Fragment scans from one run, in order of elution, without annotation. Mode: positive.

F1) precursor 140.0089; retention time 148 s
strong (>30%): 99.0032 97.0045 110.0083 80.9917 125.9722
medium (5-30%): 117.0081 124.9647 77.9953 104.9553 93.9855 101.9924 104.0132 119.0117 87.9907 123.9745 135.9522 122.9469 79.0198 95.0323 78.9962 124.0310 95.9972

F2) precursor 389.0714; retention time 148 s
strong (>30%): 163.0395 273.0235 135.0431 237.0092
medium (5-30%): 250.9678 164.0413 117.0319 147.0475 89.0401 170.9540 219.0028 154.9433 172.9494 136.9728 211.0300 166.9951 227.0129 76.9283 157.0166 151.0404 311.2139 338.1098

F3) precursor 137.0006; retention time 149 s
strong (>30%): 95.0094 86.9928 95.9993
medium (5-30%): 77.9866 116.0064 86.0039 104.0143 125.0142 97.0049 107.0038 108.0088 76.9995 105.0429 102.9545
weak (<5%): 77.9699 85.9790 80.0082 78.9944 113.0222 118.9495 99.0055 90.9430

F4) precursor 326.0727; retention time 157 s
strong (>30%): 147.0440 119.0494 188.9229 149.0612 176.9907 186.9266 105.0443
medium (5-30%): 84.9585 223.0274 91.0507 98.9738 131.0497 173.8960 213.0103 152.9870 187.0060 253.0310 313.0491 195.0005 225.0461 122.0686 162.9759

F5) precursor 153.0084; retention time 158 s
strong (>30%): 97.0065 78.9955 101.0139
medium (5-30%): 110.0191 123.0072 140.9777 108.9865 104.9939 109.0095 92.9494 107.0005 74.9322 141.0132 124.0109 139.0037 89.9825 122.9519
weak (<5%): 108.9580 118.0126 125.9570 105.0709 88.9940

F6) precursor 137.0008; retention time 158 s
strong (>30%): 95.0094 95.9985 86.9932 104.0145
medium (5-30%): 86.0025 77.9870 116.0052 125.0107 97.0051 118.9911
weak (<5%): 116.1587 96.9882 116.9952 102.9515 125.9641 120.9621 79.0242 83.0033 78.0133 85.0856 74.9650 106.9964

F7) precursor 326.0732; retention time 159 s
strong (>30%): 147.0453 119.0481
medium (5-30%): 91.0547 188.9224 206.9369 98.9769 121.0631 177.0541 180.9858 186.9281 323.0313 148.0484 162.9722 159.0079 189.9144 170.9095 141.0005
weak (<5%): 137.0565 248.9286 155.8897 169.9983 131.0455

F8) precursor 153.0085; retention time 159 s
strong (>30%): 97.0066 78.9967
medium (5-30%): 110.0195 123.0083 115.0177 141.9899 140.9790 122.9685 141.0158 138.9685 106.9742 88.9916 118.0135 79.0204 142.9957 109.0171 101.0125 74.9268 90.9681
weak (<5%): 88.9503 104.9981 125.9529

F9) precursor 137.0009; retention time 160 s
strong (>30%): 95.0084 86.9924 95.9989 104.0136 77.9871
medium (5-30%): 86.0040 116.0069 76.9968 88.9942 125.0066 105.0195
weak (<5%): 102.9577 107.0038 105.0026 116.1339 87.9212 74.0128 99.9978 121.9910 107.9906 90.9459 86.0630

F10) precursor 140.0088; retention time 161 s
strong (>30%): 99.0017 97.0055 78.9965 108.9896 125.9718 124.9652
medium (5-30%): 124.9954 122.9855 80.9932 90.9869 122.0234 119.0155 108.9682 124.9434 109.9857 125.9446 95.9744 117.9998 124.1539

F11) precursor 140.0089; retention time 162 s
strong (>30%): 97.0074 99.0031 78.9952
medium (5-30%): 125.0003 80.9891 124.9678 110.0089 102.0003 127.9885 97.9943 75.9985 83.0375 79.0184 122.9696 96.9557 125.9610 78.9566 118.9888 123.9776 126.9811
weak (<5%): 129.9660 117.0146

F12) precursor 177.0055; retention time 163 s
strong (>30%): 95.0090 104.0141 116.0052 86.0032
medium (5-30%): 96.0056 86.9941 125.0112 117.0037 117.9991 147.0057 126.0090 105.0112 97.0028 87.9977 108.0010
weak (<5%): 91.0555 77.9939 98.0107 107.0031 76.9986 108.9947 77.9820

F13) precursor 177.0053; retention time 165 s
strong (>30%): 95.0088 104.0141
medium (5-30%): 116.0057 96.0061 86.0036 117.0032 105.0124 125.0109 86.9934 126.0090 97.0026
weak (<5%): 76.9973 146.0083 118.0002 94.9844 147.0028 91.0543 87.9953 106.0092 97.9960 106.9995 108.9958

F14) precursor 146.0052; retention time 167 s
strong (>30%): 95.0081 90.9480 104.0149 86.0039 108.9571 86.9918
medium (5-30%): 134.9190 72.9386 77.9873 125.0192 99.9284 88.9157 71.9286 136.9174 125.9607 115.9839 117.9303 119.0992 102.9513 134.9550 89.9413 105.9122

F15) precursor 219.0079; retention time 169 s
strong (>30%): 159.0067
medium (5-30%): 143.9835 140.9943 134.9560 99.0016 143.9317 219.0072
weak (<5%): 158.9564 141.9864 97.0077 163.9905 117.0123 119.0013 176.9844 79.0220 80.9977 145.9735 144.9899 193.0646 122.9832 155.9514 125.9719

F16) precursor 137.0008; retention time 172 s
strong (>30%): 95.0089 95.9987 104.0137 86.9930 77.9886 86.0032
medium (5-30%): 97.0047 116.0066 87.9958 108.9947
weak (<5%): 105.0170 86.0778 94.9693 85.9711 76.9957 116.9979 100.9364 134.9772 86.8929 125.0127 87.0152 87.9323

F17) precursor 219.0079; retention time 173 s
strong (>30%): 159.0063 143.9834
medium (5-30%): 140.9958 158.9528 99.0053 219.0117 143.9309 200.9987 163.9954 138.9902 150.9514 125.9739
weak (<5%): 97.0057 145.9721 124.9633 143.0854 125.9394 79.0525 163.9768 83.9260 134.9554 72.9382

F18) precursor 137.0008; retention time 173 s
strong (>30%): 95.0088 95.9978 86.9927 104.0143 77.9878
medium (5-30%): 86.0043 87.9943 125.0130 116.0038 96.9995
weak (<5%): 80.0108 102.9550 80.9887 87.0476 117.0052 73.9778 129.0094 95.0488 94.9757 118.0078 107.0037 87.9211

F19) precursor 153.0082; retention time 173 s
strong (>30%): 97.0066
medium (5-30%): 123.0088 78.9940 109.0123 106.9941 140.9742 108.9893 141.9890 141.0128 120.9969 90.9464 101.0151 88.9905 110.9482 118.0155 104.9940 110.0217 79.0197 74.9251 143.0133
weak (<5%): 137.9230 127.0223

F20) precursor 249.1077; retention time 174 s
strong (>30%): 173.8999 188.9249 170.9156 155.8902
medium (5-30%): 191.9113 79.0535 137.0595 159.0058 142.9969 110.9144 249.1040 153.8981 91.0538 94.0778 170.9879 161.0017 140.9959 144.9411 137.9281 130.9231 121.0029 163.1338

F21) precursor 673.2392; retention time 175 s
strong (>30%): 571.1815
medium (5-30%): 572.1841 391.0997 389.0847 147.0440
weak (<5%): 573.1879 371.0739 553.1741 392.1037 390.0901 163.0765 373.0882 135.0815 148.0448 221.0784 243.0484 203.0665 117.0676

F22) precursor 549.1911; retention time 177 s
strong (>30%): 147.0443
medium (5-30%): 351.1062 119.0500 119.0855 148.0488 147.0812 135.0803 165.0918 181.0883 163.0761
weak (<5%): 91.0522 107.0844 148.0845 117.0697 107.0482 127.0381 95.0859 166.0977 137.0952 182.0869 121.0659 93.0706

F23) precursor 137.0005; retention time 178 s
strong (>30%): 95.0084 95.9972 86.9928 86.0028 104.0128
medium (5-30%): 116.0052 77.9884 125.0103 105.0035 77.0009 97.0004 116.9970 78.9928 108.0133 109.9885
weak (<5%): 90.0012 104.0342 103.0768 133.9695 91.0529 87.9301 117.9982

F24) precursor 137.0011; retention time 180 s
strong (>30%): 95.0094 86.9930 95.9989 104.0153
medium (5-30%): 116.0063 86.0028 87.9974 77.9861 125.0111 102.9541
weak (<5%): 90.9626 110.9997 105.0158 120.9641 76.9961 83.8705 78.0142 113.0215 78.9775 71.0101 88.0209 95.9693

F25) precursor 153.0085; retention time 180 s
strong (>30%): 97.0068 109.0135
medium (5-30%): 78.9966 90.9772 141.0151 140.9839 101.0155 88.9910 110.0162 123.0058 74.9320 120.9421 104.9920 90.9498 115.0163 137.9280 107.9700 79.0182 108.9854 136.0769 100.9938 124.9799

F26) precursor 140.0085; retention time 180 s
strong (>30%): 97.0079 99.0037 80.9873 124.9644
medium (5-30%): 78.9906 110.0059 119.0159 124.9976 106.9527 117.0120 98.0041 110.9844 126.9980 125.9721 118.9936 135.9732 107.9606

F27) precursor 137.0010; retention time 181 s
strong (>30%): 95.0092 95.9984 86.9933 104.0148
medium (5-30%): 77.9859 86.0036 116.0067 97.0007 125.0125
weak (<5%): 108.0188 76.9946 79.0185 104.9945 87.9935 118.9493 87.9291 118.9968 88.0418 117.9996 94.0666 80.0176 82.9314

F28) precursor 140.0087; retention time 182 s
strong (>30%): 78.9973 99.0036 124.9656 97.0086 110.0087 110.9957 80.9895
medium (5-30%): 104.0155 109.0058 109.9590 78.9541 106.9554 126.9760 109.9770 117.0129 88.9916 77.0160 90.9890 124.9962

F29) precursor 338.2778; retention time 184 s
strong (>30%): 338.2806
medium (5-30%): 226.1548 142.0872 197.9742 116.0731 154.1347 125.1083 137.9735 166.1340 181.9604 97.0740 123.0916
weak (<5%): 70.0622 167.1374 217.9778 199.9683 215.9786 228.1874 119.9624 260.9288 183.1150 100.0544

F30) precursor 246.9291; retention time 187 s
strong (>30%): 159.0070 186.9279 171.9044 143.0114 187.0032 153.8946
medium (5-30%): 168.9172 143.9841 140.9965 90.9038 168.9913 124.9991 108.9150 189.9125 204.9380 125.9758
weak (<5%): 99.0042 160.0094 173.9041 109.9787 178.0907 140.8355

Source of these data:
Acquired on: Maxis II HD Bruker q-TOF
Run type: standard
Title: NIH NPAC ACONN Natural Products 2179 Standards analyzed by untargeted LC-MS/MS in positive ion mode part 2
Keywords: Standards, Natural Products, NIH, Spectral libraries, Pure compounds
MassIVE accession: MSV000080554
